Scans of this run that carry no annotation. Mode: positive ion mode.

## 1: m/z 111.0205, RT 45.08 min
'57.9358' '1'; '69.0708' '1'; '78.9950' '5'; '78.9997' '2'; '87.0048' '2'; '88.0049' '36'; '97.0100' '100'; '98.0123' '1'; '106.0151' '22'; '111.0209' '7'

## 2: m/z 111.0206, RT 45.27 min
'57.9357' '2'; '69.0706' '1'; '78.9950' '5'; '78.9999' '2'; '87.0048' '2'; '88.0049' '49'; '97.0101' '100'; '106.0152' '15'; '111.0209' '7'

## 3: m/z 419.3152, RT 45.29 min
'57.0709' '66'; '59.9143' '5'; '71.0864' '89'; '85.1019' '55'; '92.0116' '4'; '113.0966' '5'; '119.0079' '5'; '149.0233' '100'; '180.8581' '6'; '277.2889' '5'

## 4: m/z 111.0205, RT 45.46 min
'57.9357' '1'; '78.9951' '4'; '78.9997' '2'; '87.0047' '2'; '88.0048' '36'; '92.9485' '1'; '97.0100' '100'; '106.0152' '19'; '111.0210' '8'

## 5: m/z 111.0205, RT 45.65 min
'78.9951' '4'; '78.9994' '1'; '87.0046' '2'; '88.0049' '35'; '92.0122' '2'; '96.0100' '1'; '97.0101' '100'; '98.0120' '1'; '106.0152' '23'; '111.0210' '6'

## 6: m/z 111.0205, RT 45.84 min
'78.9951' '4'; '78.9996' '1'; '87.0048' '2'; '88.0049' '33'; '92.0136' '1'; '97.0100' '100'; '106.0152' '21'; '111.0210' '5'

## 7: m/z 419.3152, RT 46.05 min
'57.0709' '53'; '71.0864' '100'; '75.9390' '5'; '85.1019' '53'; '92.9006' '5'; '95.0859' '5'; '149.0234' '97'; '317.0252' '5'

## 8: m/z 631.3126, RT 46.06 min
'83.0112' '17'; '151.0732' '4'; '179.1040' '9'; '194.1278' '16'; '209.1154' '8'; '225.0922' '27'; '285.1135' '10'; '339.1607' '4'; '367.1925' '5'; '631.3130' '100'

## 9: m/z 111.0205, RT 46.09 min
'57.9356' '2'; '78.9951' '6'; '78.9997' '2'; '83.0607' '1'; '87.0048' '2'; '88.0048' '51'; '97.0100' '100'; '103.0098' '1'; '106.0152' '18'; '111.0210' '7'

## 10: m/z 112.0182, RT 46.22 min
'88.0048' '5'; '89.0026' '48'; '98.0078' '100'; '107.0130' '20'

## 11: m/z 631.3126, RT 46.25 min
'83.0111' '16'; '165.0891' '6'; '179.1047' '6'; '194.1276' '19'; '209.1145' '8'; '225.0918' '32'; '285.1133' '7'; '367.1915' '7'; '519.1894' '5'; '631.3129' '100'

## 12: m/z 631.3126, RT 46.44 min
'83.0112' '13'; '165.0881' '5'; '179.1040' '8'; '194.1281' '15'; '209.1153' '6'; '225.0919' '25'; '240.1146' '4'; '285.1138' '6'; '367.1937' '6'; '631.3129' '100'

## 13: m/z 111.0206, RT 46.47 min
'57.9359' '2'; '62.9384' '1'; '78.9950' '5'; '78.9991' '2'; '87.0049' '5'; '88.0048' '51'; '95.0136' '1'; '97.0101' '100'; '106.0152' '20'; '111.0209' '9'

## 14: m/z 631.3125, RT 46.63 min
'83.0112' '15'; '165.0886' '4'; '179.1043' '10'; '194.1278' '14'; '209.1149' '7'; '225.0922' '28'; '240.1153' '4'; '285.1136' '9'; '367.1922' '5'; '631.3133' '100'

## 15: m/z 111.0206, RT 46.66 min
'78.9951' '6'; '78.9995' '3'; '87.0047' '6'; '88.0049' '41'; '92.0124' '2'; '97.0101' '100'; '102.9570' '2'; '106.0152' '19'; '111.0213' '9'

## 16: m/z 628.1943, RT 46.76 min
'57.0708' '39'; '71.0864' '41'; '91.0580' '14'; '102.9853' '100'; '104.9814' '22'; '226.9498' '24'; '227.9516' '14'; '228.9455' '68'; '274.9527' '14'; '285.0099' '13'

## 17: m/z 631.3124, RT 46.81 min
'83.0111' '16'; '165.0887' '5'; '179.1043' '10'; '194.1278' '16'; '209.1148' '7'; '225.0919' '29'; '240.1154' '5'; '285.1136' '9'; '367.1908' '6'; '631.3130' '100'

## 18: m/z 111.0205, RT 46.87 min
'78.9950' '6'; '87.0049' '5'; '88.0049' '53'; '97.0101' '100'; '106.0152' '21'; '111.0209' '10'

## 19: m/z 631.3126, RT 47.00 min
'83.0110' '16'; '165.0888' '5'; '179.1043' '8'; '194.1277' '17'; '209.1150' '6'; '225.0918' '29'; '240.1161' '4'; '285.1133' '8'; '367.1912' '7'; '631.3128' '100'

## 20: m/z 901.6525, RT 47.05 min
'91.9504' '5'; '92.0107' '8'; '129.8638' '6'; '329.1739' '12'; '397.1947' '7'; '441.2989' '8'; '452.4759' '7'; '455.3127' '81'; '469.3297' '100'; '868.3824' '9'

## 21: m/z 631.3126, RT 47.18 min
'83.0111' '22'; '165.0891' '6'; '179.1046' '9'; '194.1277' '22'; '209.1151' '7'; '225.0920' '39'; '240.1161' '7'; '285.1128' '11'; '367.1909' '5'; '631.3128' '100'

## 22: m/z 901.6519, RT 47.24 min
'92.0114' '18'; '186.7821' '6'; '273.1083' '7'; '421.3828' '7'; '441.2953' '11'; '455.3129' '92'; '469.3294' '100'; '483.3448' '13'; '817.0566' '7'; '894.8834' '7'

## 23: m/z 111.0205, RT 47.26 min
'57.9357' '2'; '69.9946' '2'; '78.9950' '4'; '87.0048' '7'; '88.0049' '52'; '96.0097' '2'; '97.0100' '100'; '106.0152' '20'; '111.0212' '8'

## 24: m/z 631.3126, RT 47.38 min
'83.0112' '18'; '92.0095' '6'; '179.1047' '7'; '194.1277' '16'; '209.1151' '7'; '225.0921' '29'; '285.1137' '11'; '367.1916' '4'; '519.1900' '5'; '631.3127' '100'

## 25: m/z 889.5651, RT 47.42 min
'75.9382' '6'; '227.2542' '7'; '278.8925' '7'; '317.0847' '14'; '365.0634' '7'; '429.2101' '100'; '483.3428' '40'; '506.1509' '7'; '521.3113' '6'; '591.1559' '6'

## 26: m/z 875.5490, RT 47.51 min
'92.0104' '1'; '204.9603' '2'; '317.0852' '18'; '329.1712' '2'; '421.7469' '1'; '429.2102' '100'; '469.3286' '45'; '469.3977' '1'

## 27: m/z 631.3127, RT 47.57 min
'83.0111' '20'; '165.0892' '6'; '179.1044' '11'; '194.1277' '17'; '225.0921' '38'; '240.1167' '8'; '339.1582' '6'; '367.1937' '6'; '519.1896' '7'; '631.3131' '100'

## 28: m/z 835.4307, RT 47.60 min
'92.0090' '8'; '92.0138' '10'; '103.8876' '4'; '165.9857' '5'; '279.0439' '5'; '317.0844' '17'; '429.2099' '100'

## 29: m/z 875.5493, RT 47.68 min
'92.0089' '4'; '92.0139' '3'; '317.0852' '18'; '331.7519' '2'; '429.2103' '100'; '469.3285' '43'; '479.4171' '2'; '501.7513' '2'; '606.2439' '2'

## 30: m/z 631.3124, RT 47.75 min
'83.0111' '13'; '164.1575' '4'; '179.1042' '10'; '194.1280' '15'; '209.1136' '7'; '225.0923' '25'; '285.1135' '7'; '367.1958' '6'; '463.8488' '5'; '631.3125' '100'

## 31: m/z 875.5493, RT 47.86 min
'83.0259' '4'; '92.0119' '7'; '191.7677' '4'; '258.1436' '4'; '263.9910' '4'; '287.9878' '4'; '317.0862' '18'; '429.2104' '100'; '469.3279' '43'; '501.7145' '5'

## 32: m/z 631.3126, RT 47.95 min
'83.0111' '18'; '92.0094' '8'; '165.0882' '10'; '179.1046' '13'; '194.1275' '15'; '225.0912' '28'; '240.1157' '10'; '442.5196' '7'; '492.4758' '6'; '631.3130' '100'

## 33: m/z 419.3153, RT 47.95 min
'57.0685' '7'; '57.0708' '54'; '71.0864' '90'; '85.1019' '44'; '149.0233' '100'; '170.8401' '7'; '271.8633' '6'

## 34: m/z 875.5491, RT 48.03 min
'75.9380' '5'; '145.8816' '5'; '317.0849' '12'; '400.2275' '5'; '407.4944' '5'; '429.2100' '100'; '469.3289' '47'; '491.0924' '6'; '683.6442' '6'; '750.4066' '5'

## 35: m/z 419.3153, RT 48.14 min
'57.0709' '55'; '59.8893' '4'; '69.0909' '4'; '71.0864' '86'; '85.1019' '44'; '92.0116' '10'; '111.9123' '5'; '149.0234' '100'; '160.0341' '6'; '275.1640' '5'

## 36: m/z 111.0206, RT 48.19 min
'56.9460' '3'; '75.9395' '2'; '78.9949' '5'; '88.0049' '36'; '97.0100' '100'; '106.0156' '11'; '111.0209' '8'

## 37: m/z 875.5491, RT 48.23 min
'69.9874' '7'; '92.0103' '11'; '269.7807' '7'; '316.0023' '7'; '317.0867' '15'; '429.2103' '100'; '469.3279' '45'; '488.2997' '7'; '605.8749' '7'; '683.6537' '9'

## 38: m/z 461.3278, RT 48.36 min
'53.0031' '3'; '57.0708' '93'; '71.0864' '73'; '85.1018' '86'; '99.1174' '5'; '121.0290' '2'; '149.0233' '100'; '167.0341' '5'; '289.1772' '3'; '303.1955' '3'

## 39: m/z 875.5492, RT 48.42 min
'92.0096' '12'; '317.0844' '16'; '329.1143' '7'; '353.7829' '8'; '361.1858' '7'; '429.2098' '100'; '469.3270' '57'; '496.3655' '8'; '683.6328' '11'

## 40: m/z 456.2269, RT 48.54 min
'57.0709' '39'; '71.0863' '29'; '92.0148' '9'; '138.9341' '94'; '168.9445' '100'; '214.9498' '94'

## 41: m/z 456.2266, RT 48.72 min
'57.0707' '29'; '71.0863' '34'; '92.0093' '8'; '105.0007' '14'; '138.9340' '82'; '156.9462' '6'; '168.9444' '92'; '214.9498' '100'; '218.7519' '6'; '327.0775' '8'

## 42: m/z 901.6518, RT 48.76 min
'84.0244' '5'; '92.0099' '12'; '268.9415' '5'; '324.8625' '6'; '355.0979' '6'; '410.8628' '5'; '455.3128' '93'; '469.3292' '100'; '483.3470' '7'; '593.2662' '6'

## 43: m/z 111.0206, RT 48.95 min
'78.9950' '11'; '78.9995' '5'; '87.0048' '7'; '88.0049' '61'; '92.0096' '12'; '92.0147' '6'; '97.0101' '100'; '106.0153' '25'; '111.0209' '13'

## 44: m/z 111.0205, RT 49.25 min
'78.9951' '12'; '87.0404' '3'; '88.0048' '49'; '88.9578' '4'; '92.0109' '3'; '97.0100' '100'; '106.0149' '21'; '111.0209' '10'

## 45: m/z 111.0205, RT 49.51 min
'57.9358' '3'; '69.0705' '3'; '72.0327' '3'; '78.9950' '10'; '78.9994' '4'; '88.0049' '53'; '97.0100' '100'; '106.0155' '17'; '111.0208' '10'

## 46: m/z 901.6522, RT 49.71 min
'146.9524' '6'; '303.8842' '6'; '345.1051' '6'; '427.2830' '11'; '433.2887' '6'; '455.3137' '97'; '469.3285' '100'; '497.3579' '13'; '681.5148' '8'; '725.8510' '7'

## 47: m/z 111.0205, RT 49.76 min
'68.8941' '3'; '78.9949' '7'; '88.0049' '46'; '92.0131' '5'; '97.0101' '100'; '106.0153' '13'; '111.0210' '10'

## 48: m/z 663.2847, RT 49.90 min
'92.0109' '15'; '194.1282' '12'; '209.1146' '7'; '225.0920' '33'; '226.1004' '10'; '430.8992' '7'; '449.0568' '7'; '461.1804' '12'; '597.6353' '7'; '663.2855' '100'

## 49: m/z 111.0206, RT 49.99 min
'69.0704' '3'; '78.9951' '3'; '88.0049' '46'; '92.0081' '6'; '92.0135' '5'; '97.0101' '100'; '106.0151' '16'; '111.0212' '13'

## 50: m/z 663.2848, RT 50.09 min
'83.0112' '22'; '92.0118' '18'; '179.1050' '9'; '194.1269' '7'; '209.1145' '11'; '225.0927' '34'; '461.1803' '17'; '507.6858' '8'; '652.9522' '7'; '663.2852' '100'

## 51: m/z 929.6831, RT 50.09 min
'92.0104' '10'; '232.8741' '5'; '283.9046' '5'; '302.3297' '4'; '325.9496' '4'; '469.3298' '96'; '483.3450' '100'; '572.3170' '4'; '738.3453' '4'; '899.8608' '4'

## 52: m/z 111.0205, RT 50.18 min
'70.0661' '9'; '88.0049' '40'; '92.0101' '15'; '94.9156' '5'; '97.0100' '100'; '106.0152' '15'; '111.0211' '9'

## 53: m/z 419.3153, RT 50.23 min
'53.0031' '3'; '57.0709' '59'; '71.0864' '100'; '85.1020' '43'; '104.0133' '2'; '149.0234' '100'; '166.8629' '3'; '167.0343' '7'; '178.1336' '3'; '178.9220' '3'

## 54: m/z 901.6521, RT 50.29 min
'178.0709' '5'; '186.8181' '6'; '441.2974' '13'; '455.3121' '87'; '469.3286' '100'; '483.3429' '16'; '560.7490' '7'

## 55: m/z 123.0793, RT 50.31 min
'55.0132' '6'; '55.9354' '12'; '68.0756' '5'; '72.9380' '71'; '75.9181' '6'; '75.9372' '7'; '82.0534' '100'; '90.9482' '77'; '108.9588' '54'; '113.9641' '18'

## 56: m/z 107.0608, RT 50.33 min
'66.0348' '100'; '88.0770' '5'; '92.0116' '11'; '101.0731' '5'; '107.0610' '26'

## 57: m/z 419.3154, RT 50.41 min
'57.0709' '62'; '64.0840' '3'; '71.0864' '100'; '85.1019' '45'; '127.1491' '3'; '149.0234' '91'; '167.0346' '3'; '173.9821' '3'; '279.1995' '3'; '338.3422' '4'

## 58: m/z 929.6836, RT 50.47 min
'92.0088' '12'; '92.0138' '10'; '145.0943' '7'; '170.8390' '6'; '226.8845' '6'; '309.1494' '7'; '441.2979' '7'; '469.3285' '100'; '483.3450' '99'; '511.3777' '8'

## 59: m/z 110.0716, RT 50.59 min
'72.9380' '3'; '77.9998' '4'; '82.0534' '2'; '87.0047' '100'; '90.9485' '2'; '96.0098' '40'; '110.0718' '17'

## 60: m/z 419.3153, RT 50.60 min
'53.0032' '3'; '57.0709' '61'; '71.0864' '100'; '85.1019' '51'; '127.1484' '4'; '149.0234' '77'; '167.0344' '3'; '275.1642' '1'; '293.1763' '3'; '419.3156' '2'

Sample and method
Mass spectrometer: Q Exactive
Study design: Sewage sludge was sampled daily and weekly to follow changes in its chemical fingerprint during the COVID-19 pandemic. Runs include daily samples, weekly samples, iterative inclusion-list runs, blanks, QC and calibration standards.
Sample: run type: pooled QC; method: iterative inclusion list acquisition
Data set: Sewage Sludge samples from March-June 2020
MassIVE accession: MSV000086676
